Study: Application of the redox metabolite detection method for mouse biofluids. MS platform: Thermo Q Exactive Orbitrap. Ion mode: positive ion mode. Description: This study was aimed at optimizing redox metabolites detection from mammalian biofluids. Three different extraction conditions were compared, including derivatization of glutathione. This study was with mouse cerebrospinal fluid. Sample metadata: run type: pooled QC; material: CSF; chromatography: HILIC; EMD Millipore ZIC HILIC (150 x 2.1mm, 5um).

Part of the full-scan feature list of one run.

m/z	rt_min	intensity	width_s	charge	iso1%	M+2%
222.097	2.45	4.3e4	6	-	-	-
211.045	2.45	3.4e4	6	-	-	-
114.091	2.53	6.0e5	33	-	-	-
74.096	2.55	7.7e6	15	-	-	-
240.078	2.55	1.0e6	15	1	14	33
196.126	2.55	4.1e4	29	-	-	-
130.159	2.58	1.1e6	11	-	-	-
221.110	2.61	5.2e5	17	1	12	6
195.057	2.61	4.5e4	17	-	-	-
164.067	2.61	3.6e4	81	-	-	-
167.081	2.66	1.4e5	14	-	-	-
141.066	2.66	4.6e4	18	-	-	-
198.052	2.68	4.9e4	11	-	-	-
74.096	2.71	7.1e6	15	-	-	-
130.159	2.71	1.2e6	12	-	-	-
102.128	2.71	4.9e5	9	-	-	-
181.026	2.71	1.4e5	11	-	-	-
211.180	2.71	9.1e4	84	-	-	-
308.952	2.71	5.5e4	51	-	-	-
229.031	2.71	4.6e4	17	-	-	-
251.094	2.73	5.0e4	14	-	-	-
138.091	2.78	3.4e4	33	-	-	-
151.096	2.86	3.4e5	20	1	7	-
127.050	2.86	2.2e5	14	-	-	-
168.123	2.86	8.0e4	18	-	-	-
188.055	2.86	4.7e4	17	-	-	-
170.045	2.88	7.2e4	14	-	-	-
74.096	2.91	5.8e6	15	-	-	-
102.128	2.91	4.3e5	20	-	-	-
171.076	2.91	4.4e4	12	-	-	-
156.065	2.98	3.5e4	20	-	-	-
102.055	3.08	7.1e4	12	-	-	-
114.091	3.11	5.6e5	48	-	-	-
477.950	3.11	1.5e5	18	1	16	-
268.960	3.11	1.4e5	59	-	-	-
155.081	3.13	9.9e4	17	-	-	-
157.061	3.13	4.1e4	17	-	-	-
74.096	3.16	5.4e6	20	-	-	-
130.159	3.16	1.0e6	20	-	-	-
178.122	3.16	8.4e4	139	-	-	-
253.191	3.16	6.2e4	20	-	-	-
74.098	3.18	4.7e4	40	-	-	-
123.055	3.23	3.3e5	15	1	7	-
153.066	3.28	6.0e4	20	-	-	-
130.159	3.31	9.5e5	9	-	-	-
268.175	3.31	6.9e4	15	-	-	-
223.117	3.31	4.7e4	23	-	-	-
494.897	3.31	4.1e4	17	-	-	-
245.099	3.31	3.5e4	20	-	-	-
472.915	3.33	2.5e5	15	1	18	10
900.856	3.38	5.5e4	11	1	47	-
74.096	3.41	4.5e6	8	-	-	-
130.159	3.41	9.7e5	6	-	-	-
445.977	3.43	3.9e6	21	1	18	13
410.940	3.43	4.4e4	22	-	-	-
289.273	3.43	3.5e4	341	-	-	-
868.886	3.46	9.1e4	10	-	-	-
474.009	3.48	1.4e6	12	1	18	13
139.050	3.48	8.6e4	25	-	-	-
878.876	3.48	8.5e4	13	1	37	43
532.014	3.48	4.7e4	12	-	-	-
171.185	3.48	3.3e4	59	-	-	-
466.907	3.51	3.0e5	13	1	17	23
121.040	3.51	8.0e4	24	-	-	-
877.803	3.51	7.9e4	157	-	-	-
74.096	3.53	3.9e6	9	-	-	-
450.933	3.53	1.1e6	13	1	17	12
846.904	3.53	1.8e5	10	1	31	23
440.942	3.53	1.7e5	18	-	-	-
392.118	3.53	5.4e4	12	-	-	-
836.913	3.56	2.5e5	13	1	35	28
852.886	3.56	5.0e4	10	-	-	-
300.091	3.56	4.0e4	10	-	-	-
74.096	3.63	3.7e6	6	-	-	-
239.175	3.63	1.2e5	22	1	17	-
185.092	3.66	1.1e6	16	1	9	-
818.930	3.66	5.5e4	32	-	-	-
459.974	3.66	4.1e4	41	-	-	-
149.071	3.66	3.3e4	25	-	-	-
213.098	3.71	8.4e4	77	-	-	-
830.901	3.71	4.4e4	32	-	-	-
492.985	3.71	3.5e4	29	-	-	-
188.129	3.71	3.5e4	182	-	-	-
167.081	3.73	8.1e4	21	-	-	-
418.960	3.76	5.8e6	32	1	15	-
130.159	3.76	9.3e5	15	-	-	-
214.091	3.76	6.3e4	56	-	-	-
113.071	3.78	3.9e5	15	-	-	-
416.000	3.80	8.8e5	22	-	-	-
127.086	3.80	1.0e5	19	-	-	-
240.142	3.80	4.4e4	61	-	-	-
443.040	3.80	4.4e4	26	-	-	-
355.284	3.80	4.0e4	62	-	-	-
809.977	3.83	2.3e5	23	1	36	23
491.983	3.83	1.4e5	28	-	-	-
378.968	3.83	1.0e5	21	-	-	-
257.076	3.85	8.6e5	21	1	11	-
414.005	3.88	1.0e7	22	1	16	-
442.036	3.88	2.0e5	25	-	-	-
417.004	3.90	1.5e5	22	-	-	-
